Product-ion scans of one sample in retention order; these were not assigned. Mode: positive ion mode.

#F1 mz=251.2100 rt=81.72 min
124.1482 <11>; 154.1690 <100>; 175.1883 <4>; 178.1985 <4>; 179.2031 <22>; 191.2350 <13>; 192.1037 <5>; 193.2000 <9>; 208.2482 <3>; 209.2648 <7>; 223.2665 <3>; 233.2546 <36>

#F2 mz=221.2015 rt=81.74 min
112.0084 <4>; 136.1658 <14>; 137.1751 <7>; 164.1609 <100>; 165.1713 <12>; 175.1994 <13>; 179.0482 <10>; 192.9257 <9>; 204.1593 <9>

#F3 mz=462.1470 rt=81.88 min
377.2937 <6>; 402.1846 <6>; 403.4032 <3>; 404.4518 <3>; 417.9020 <4>; 443.7988 <8>; 444.4892 <14>; 445.3111 <100>; 453.9542 <3>

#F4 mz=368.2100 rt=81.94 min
132.1688 <100>; 308.2950 <9>; 349.6857 <4>

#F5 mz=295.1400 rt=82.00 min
140.1492 <23>; 179.1179 <6>; 183.2093 <7>; 235.2938 <19>; 239.1655 <10>; 259.2913 <11>; 277.2753 <100>; 278.3281 <54>

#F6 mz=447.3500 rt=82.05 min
85.1098 <16>; 149.0418 <5>; 287.3088 <3>; 289.1704 <100>; 307.3700 <21>; 343.3054 <4>; 363.2198 <3>; 386.7134 <5>; 387.4415 <13>; 388.3510 <5>; 389.4166 <9>; 403.3458 <3>; 405.3923 <3>; 419.3210 <4>; 428.7959 <5>; 429.5127 <22>; 430.3365 <11>; 431.2795 <73>

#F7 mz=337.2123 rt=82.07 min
109.1179 <3>; 123.0839 <4>; 133.1081 <3>; 179.1174 <14>; 180.0385 <4>; 234.9225 <5>; 252.7921 <5>; 255.1755 <8>; 262.3133 <3>; 263.2310 <4>; 265.3151 <6>; 267.2594 <12>; 277.2918 <33>; 278.3503 <5>; 279.3066 <17>; 291.3618 <8>; 295.3195 <9>; 301.3200 <20>; 319.3394 <100>; 320.2661 <11>

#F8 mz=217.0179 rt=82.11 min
81.1063 <3>; 85.0122 <5>; 103.1058 <5>; 129.0641 <3>; 155.0140 <17>; 158.2042 <29>; 158.9899 <7>; 160.9551 <7>; 175.1967 <11>; 176.0590 <16>; 185.1194 <11>; 196.8885 <4>; 199.2567 <100>; 200.1826 <4>

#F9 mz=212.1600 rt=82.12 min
98.9774 <29>; 117.0022 <13>; 128.1503 <71>; 155.9582 <100>

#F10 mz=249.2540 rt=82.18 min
132.1501 <100>; 192.2040 <4>; 231.2695 <5>

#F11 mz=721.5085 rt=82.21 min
184.1144 <51>; 185.1699 <12>; 373.3043 <10>; 399.3368 <12>; 413.2955 <12>; 533.6843 <12>; 537.5818 <21>; 559.5270 <11>; 575.9297 <13>; 580.7600 <32>; 595.5702 <61>; 597.6411 <35>; 623.8804 <20>; 632.8663 <15>; 636.4827 <38>; 637.4187 <29>; 647.7087 <13>; 659.0280 <11>; 661.7455 <44>; 662.8855 <11>; 663.6757 <43>; 675.2119 <11>; 677.6312 <11>; 679.9117 <15>; 686.7290 <17>; 703.0380 <41>; 703.8678 <100>; 704.9008 <54>

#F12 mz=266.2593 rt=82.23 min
153.1721 <7>; 167.2167 <82>; 168.0038 <7>; 170.0995 <4>; 181.2211 <12>; 194.2431 <87>; 206.2641 <10>; 209.2467 <100>; 210.0435 <12>; 224.2158 <4>; 248.2602 <32>; 249.0919 <26>

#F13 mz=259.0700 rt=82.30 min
72.0825 <3>; 93.1166 <3>; 113.0311 <7>; 129.1612 <6>; 151.1642 <3>; 156.0814 <4>; 156.9836 <5>; 161.0970 <12>; 162.1954 <77>; 162.8023 <20>; 175.1724 <6>; 182.1236 <8>; 185.2159 <100>; 201.2534 <13>; 202.2463 <21>; 203.2075 <28>; 213.9857 <4>; 217.2473 <26>; 231.2513 <16>

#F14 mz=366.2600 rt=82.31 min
134.0895 <15>; 137.1341 <19>; 154.1199 <100>; 210.1616 <17>; 266.9911 <19>; 268.2989 <31>; 323.9641 <18>; 348.2155 <21>

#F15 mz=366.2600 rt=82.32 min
149.0921 <8>; 154.1394 <100>; 169.0800 <10>; 211.2433 <12>; 228.1629 <8>; 237.2789 <20>; 248.3137 <13>; 253.1242 <17>; 254.2890 <7>; 270.3184 <11>; 277.3144 <12>; 279.2731 <12>; 282.1053 <19>; 283.0488 <8>; 294.3166 <18>; 303.2287 <15>; 306.2755 <31>; 308.3193 <60>; 309.1712 <20>; 323.0028 <19>; 357.0637 <9>

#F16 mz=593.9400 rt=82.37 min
314.6679 <4>; 338.1897 <9>; 368.4110 <4>; 391.3120 <4>; 400.3051 <4>; 420.0862 <8>; 422.5099 <4>; 475.4758 <5>; 477.1780 <3>; 478.1443 <4>; 495.7768 <3>; 508.1102 <4>; 509.0781 <5>; 519.4292 <3>; 531.6309 <9>; 533.9044 <100>; 534.7178 <13>; 535.6436 <14>; 536.5248 <17>; 550.6810 <7>; 551.4819 <5>; 558.6941 <3>; 575.7041 <52>; 576.7112 <69>; 577.4441 <27>; 584.5728 <4>; 585.2689 <18>; 586.2535 <6>

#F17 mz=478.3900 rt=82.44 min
263.9014 <13>; 281.9116 <7>; 304.9043 <16>; 322.9146 <37>; 359.8424 <12>; 360.8391 <50>; 418.8558 <30>; 419.8527 <100>; 437.8632 <3>

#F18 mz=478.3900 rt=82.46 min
193.1401 <5>; 282.3414 <5>; 359.8048 <4>; 360.9365 <12>; 374.1902 <7>; 379.4159 <7>; 382.3115 <5>; 391.1729 <4>; 393.2117 <13>; 394.0681 <12>; 417.6760 <14>; 418.4951 <36>; 419.8773 <49>; 420.7306 <14>; 421.4286 <10>; 422.6668 <8>; 433.6768 <14>; 434.7700 <6>; 436.2540 <9>; 437.0651 <8>; 442.7237 <4>; 443.4238 <5>; 447.1541 <5>; 449.4574 <5>; 460.4119 <100>; 461.4349 <62>; 462.3769 <8>; 472.2648 <4>

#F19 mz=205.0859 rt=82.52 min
104.0826 <4>; 135.1577 <11>; 140.9371 <6>; 145.1058 <24>; 147.0936 <14>; 164.1371 <33>; 187.2380 <100>; 188.0936 <17>

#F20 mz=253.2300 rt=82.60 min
138.1780 <73>; 139.1708 <28>; 180.1984 <100>; 193.1021 <5>; 211.1670 <30>; 236.2954 <88>

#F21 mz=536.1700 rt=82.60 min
149.0449 <33>; 167.0555 <12>; 221.0840 <8>; 223.0635 <8>; 239.0947 <5>; 281.0512 <43>; 299.0620 <82>; 302.9086 <8>; 304.9048 <3>; 320.9195 <17>; 322.9145 <9>; 341.0182 <6>; 344.9765 <11>; 358.8441 <8>; 359.0290 <13>; 392.8515 <5>; 415.0367 <47>; 417.8574 <48>; 433.8528 <5>; 434.8613 <9>; 451.8626 <13>; 476.7533 <4>; 476.8705 <100>; 494.8830 <4>; 503.1070 <8>

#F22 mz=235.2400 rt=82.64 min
118.1401 <100>; 136.1251 <4>; 138.1830 <16>; 175.2116 <6>; 178.2111 <20>; 193.1504 <13>; 217.2449 <17>

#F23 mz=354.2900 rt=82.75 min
103.1388 <100>; 175.1138 <66>; 175.8016 <6>; 337.3963 <42>

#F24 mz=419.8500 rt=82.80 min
149.0978 <15>; 254.1148 <5>; 273.2002 <4>; 275.2597 <100>; 293.3262 <20>; 301.3044 <4>; 304.3284 <5>; 316.0246 <8>; 320.1016 <4>; 321.4002 <8>; 322.3385 <6>; 330.3559 <7>; 331.7066 <8>; 335.3354 <9>; 346.9459 <4>; 349.4166 <4>; 359.3508 <27>; 360.2479 <38>; 361.2789 <22>; 362.1634 <16>; 366.3726 <4>; 377.4557 <7>; 378.3314 <11>; 387.3088 <6>; 392.4518 <5>; 393.3178 <4>; 403.4810 <37>; 412.1090 <6>

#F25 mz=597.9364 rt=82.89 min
342.3573 <7>; 357.2270 <9>; 409.4279 <8>; 453.4371 <7>; 478.4282 <7>; 482.4001 <10>; 493.4784 <12>; 494.5182 <7>; 495.5099 <7>; 512.9854 <50>; 513.6999 <29>; 523.5612 <8>; 535.5667 <8>; 537.5291 <33>; 538.6079 <17>; 539.6408 <22>; 540.6326 <17>; 547.6888 <7>; 551.6821 <9>; 552.5241 <18>; 553.6016 <8>; 554.4061 <11>; 556.6204 <13>; 561.6341 <15>; 570.7924 <8>; 579.6867 <87>; 580.6429 <77>; 581.5472 <100>

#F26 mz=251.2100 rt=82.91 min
117.1380 <3>; 151.1763 <3>; 154.1549 <100>; 175.2204 <4>; 179.1763 <18>; 191.1992 <18>; 194.2308 <27>; 195.1786 <5>; 209.2243 <6>; 233.2358 <38>; 234.2733 <22>

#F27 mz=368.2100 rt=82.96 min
132.1525 <100>; 324.3895 <3>; 349.7409 <7>

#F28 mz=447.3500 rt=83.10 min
141.1779 <45>; 141.8992 <5>; 149.1667 <6>; 288.1643 <9>; 289.2645 <100>; 307.2197 <31>; 321.1954 <4>; 361.8583 <5>; 387.4257 <6>; 401.3855 <3>; 405.4279 <4>; 411.3968 <5>; 431.3618 <59>; 432.0048 <5>; 439.0907 <3>

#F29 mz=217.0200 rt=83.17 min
113.0989 <8>; 129.1365 <13>; 143.0766 <4>; 155.9838 <12>; 158.1410 <89>; 173.9853 <11>; 181.1996 <12>; 198.2489 <26>; 199.1884 <100>; 200.1218 <17>

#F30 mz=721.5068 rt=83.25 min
184.2115 <63>; 464.6645 <13>; 465.5372 <16>; 521.7993 <10>; 534.7971 <11>; 536.4362 <10>; 538.5718 <12>; 551.6335 <15>; 557.7208 <13>; 575.7288 <13>; 580.9343 <19>; 595.6477 <37>; 597.6152 <39>; 603.6788 <18>; 607.0528 <13>; 624.1347 <11>; 636.6687 <73>; 660.8896 <27>; 661.8282 <53>; 662.9644 <38>; 663.9020 <40>; 664.5890 <18>; 677.1189 <11>; 679.7731 <18>; 686.8192 <14>; 703.0814 <72>; 703.9495 <100>; 704.8480 <58>

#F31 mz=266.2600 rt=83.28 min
152.1962 <17>; 181.1783 <13>; 191.2159 <3>; 206.0041 <7>; 209.2659 <100>; 210.2175 <4>

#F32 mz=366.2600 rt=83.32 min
154.1983 <25>; 211.1165 <6>; 216.1706 <5>; 221.2345 <6>; 250.2825 <6>; 267.1814 <7>; 278.3401 <3>; 281.0900 <8>; 282.2127 <9>; 292.2585 <7>; 304.2286 <10>; 306.1813 <17>; 307.1904 <15>; 308.2865 <17>; 309.1835 <14>; 322.3675 <6>; 324.0583 <9>; 330.3807 <15>; 338.4152 <11>; 348.3454 <100>; 349.2886 <47>; 350.3225 <5>; 360.2126 <3>

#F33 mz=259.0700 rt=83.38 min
123.0949 <3>; 129.1096 <8>; 157.1086 <7>; 158.1875 <7>; 162.1599 <43>; 162.9493 <8>; 185.1798 <100>; 199.2570 <44>; 200.1565 <27>; 201.1911 <17>; 202.1838 <21>; 203.1982 <29>; 213.2528 <3>; 215.2672 <4>; 216.2215 <6>; 218.2234 <4>; 229.2469 <45>; 230.1920 <5>; 231.2518 <4>; 236.2090 <4>; 241.2626 <65>; 242.2571 <16>; 255.1667 <4>

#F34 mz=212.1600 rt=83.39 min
112.1236 <6>; 126.1292 <75>; 128.0889 <3>; 136.0289 <11>; 138.1700 <15>; 141.1278 <17>; 152.1560 <65>; 153.1825 <71>; 155.1634 <100>; 155.8948 <6>; 166.2146 <7>; 167.1953 <5>; 176.2288 <8>; 179.1067 <8>

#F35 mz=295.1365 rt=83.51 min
154.1382 <7>; 180.1864 <100>; 193.0623 <12>; 197.2082 <15>; 199.2310 <14>; 206.7604 <6>; 211.2580 <22>; 212.2193 <10>; 234.2309 <16>; 235.2896 <26>; 239.2197 <64>; 267.3163 <13>; 279.2115 <15>

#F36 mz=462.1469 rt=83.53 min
377.3400 <8>; 402.4398 <3>; 404.4585 <7>; 443.7608 <11>; 444.7009 <24>; 445.3538 <100>; 446.2664 <5>

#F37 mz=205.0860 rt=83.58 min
105.0853 <6>; 121.1618 <17>; 133.1164 <20>; 135.9590 <9>; 147.1179 <10>; 149.1612 <65>; 163.1620 <100>; 164.0564 <18>; 188.2302 <31>

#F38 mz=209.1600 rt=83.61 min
149.0882 <99>; 167.2111 <43>; 191.1339 <100>

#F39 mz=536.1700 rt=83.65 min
149.0450 <31>; 167.0555 <14>; 221.0845 <8>; 223.0634 <8>; 239.0948 <5>; 281.0514 <43>; 299.0620 <86>; 302.9087 <7>; 304.9045 <3>; 320.9197 <17>; 322.9148 <8>; 341.0179 <5>; 344.9766 <12>; 358.8441 <9>; 359.0289 <11>; 392.8514 <5>; 415.0370 <46>; 417.8576 <45>; 433.8521 <6>; 434.8607 <10>; 451.8631 <13>; 476.7576 <5>; 476.8705 <100>; 494.8815 <6>; 503.1075 <8>

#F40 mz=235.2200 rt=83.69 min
121.8364 <9>; 138.1543 <87>; 150.1365 <6>; 161.2018 <9>; 191.1467 <8>; 192.2104 <11>; 193.1611 <100>; 218.2720 <37>

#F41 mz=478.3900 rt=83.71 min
263.9009 <4>; 304.9043 <15>; 322.9149 <32>; 359.8429 <7>; 360.8391 <27>; 418.8557 <31>; 419.8529 <100>; 437.8626 <4>

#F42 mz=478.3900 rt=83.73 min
253.1794 <7>; 347.4183 <6>; 349.3281 <10>; 355.2029 <7>; 361.0507 <23>; 375.4142 <9>; 377.1957 <6>; 391.3677 <6>; 392.8874 <9>; 393.7206 <29>; 408.9541 <6>; 414.8919 <7>; 417.6902 <7>; 418.3792 <24>; 419.1585 <26>; 420.2030 <28>; 421.3846 <20>; 431.9301 <10>; 433.6559 <9>; 434.3899 <9>; 435.3771 <13>; 436.5040 <15>; 437.2756 <9>; 442.3326 <14>; 443.4931 <14>; 460.5092 <100>; 461.5105 <69>; 469.9823 <7>

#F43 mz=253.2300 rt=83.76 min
135.8868 <4>; 141.1534 <77>; 142.0717 <15>; 149.1034 <4>; 155.0938 <24>; 179.0800 <9>; 182.1508 <22>; 183.1685 <4>; 197.2464 <20>; 211.1307 <100>; 212.1366 <10>; 237.2303 <14>

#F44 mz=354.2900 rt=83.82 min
103.0556 <100>; 118.1541 <35>; 175.1319 <77>; 294.1910 <4>; 335.7645 <3>; 337.3518 <45>

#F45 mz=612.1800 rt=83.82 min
149.0446 <13>; 167.0557 <5>; 221.0840 <21>; 222.0858 <6>; 223.0803 <9>; 239.0944 <13>; 240.0949 <4>; 241.0908 <6>; 281.0510 <8>; 283.0488 <5>; 283.2627 <4>; 285.0097 <12>; 286.0089 <5>; 287.0061 <9>; 299.0614 <15>; 300.0614 <7>; 301.0586 <10>; 355.0695 <67>; 356.0700 <38>; 357.0673 <100>; 402.9821 <8>; 415.0348 <5>; 416.0375 <4>; 417.0356 <12>; 420.9934 <7>; 491.0533 <6>

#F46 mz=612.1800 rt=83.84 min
221.2488 <6>; 223.2235 <4>; 281.1505 <6>; 283.2603 <7>; 355.1624 <59>; 356.1913 <39>; 357.1891 <100>; 371.3181 <4>; 372.1609 <5>; 373.2115 <8>; 527.2093 <9>; 579.2011 <12>; 593.7402 <18>; 594.6821 <20>; 595.5669 <13>; 603.3682 <4>

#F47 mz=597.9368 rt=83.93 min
341.0473 <7>; 389.2893 <9>; 412.2979 <7>; 415.3284 <9>; 423.6733 <8>; 427.4674 <8>; 446.4945 <9>; 452.5244 <10>; 466.3355 <8>; 471.5599 <7>; 509.4891 <14>; 510.7085 <9>; 512.4979 <11>; 513.4483 <46>; 514.3457 <8>; 516.4990 <15>; 520.7899 <7>; 526.3862 <9>; 535.6249 <9>; 537.4317 <17>; 538.5848 <26>; 539.5909 <12>; 540.5380 <31>; 562.4000 <26>; 579.7951 <76>; 580.6685 <100>; 581.7245 <80>; 588.8257 <10>

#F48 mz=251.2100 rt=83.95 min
117.0975 <8>; 133.9888 <4>; 139.1685 <16>; 154.1821 <100>; 154.8251 <13>; 175.2072 <7>; 180.1842 <13>; 205.2210 <4>

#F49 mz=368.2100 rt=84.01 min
132.1310 <100>; 308.3544 <9>; 310.2711 <9>; 326.4032 <4>; 350.3716 <20>; 351.4100 <10>

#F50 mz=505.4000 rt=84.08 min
283.2624 <6>; 293.2958 <8>; 343.2889 <5>; 351.4048 <6>; 388.3386 <5>; 389.3745 <8>; 411.4310 <7>; 415.4007 <7>; 417.3767 <5>; 420.3794 <14>; 421.4407 <7>; 433.3872 <8>; 435.3280 <12>; 441.6885 <6>; 445.4812 <12>; 446.5160 <11>; 447.4438 <16>; 448.6912 <12>; 449.6999 <11>; 459.8432 <10>; 461.4652 <9>; 463.4503 <5>; 464.2404 <6>; 469.4766 <11>; 470.3504 <6>; 487.5084 <100>; 488.4946 <35>; 496.7971 <18>

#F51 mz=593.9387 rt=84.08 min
127.9344 <7>; 197.2365 <8>; 200.9151 <8>; 268.3013 <9>; 270.9643 <8>; 282.3134 <15>; 296.3311 <15>; 308.7589 <8>; 309.3247 <28>; 310.3102 <100>; 310.3428 <7>; 327.3377 <32>; 338.3780 <13>; 352.3936 <19>; 358.9886 <13>; 360.8437 <11>; 361.2350 <9>; 419.8513 <24>; 476.7012 <9>; 476.8732 <8>; 523.9210 <10>; 576.6450 <24>; 577.1317 <21>

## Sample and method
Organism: Homo sapiens
Acquired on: LTQ Orbitrap Velos
Sample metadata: treatment: mock infection; method: lipidomics LC-MS/MS positive mode, HSS T3 column, LTQ Orbitrap Velos; material: primary human airway epithelial cells; time: 24 h
Project: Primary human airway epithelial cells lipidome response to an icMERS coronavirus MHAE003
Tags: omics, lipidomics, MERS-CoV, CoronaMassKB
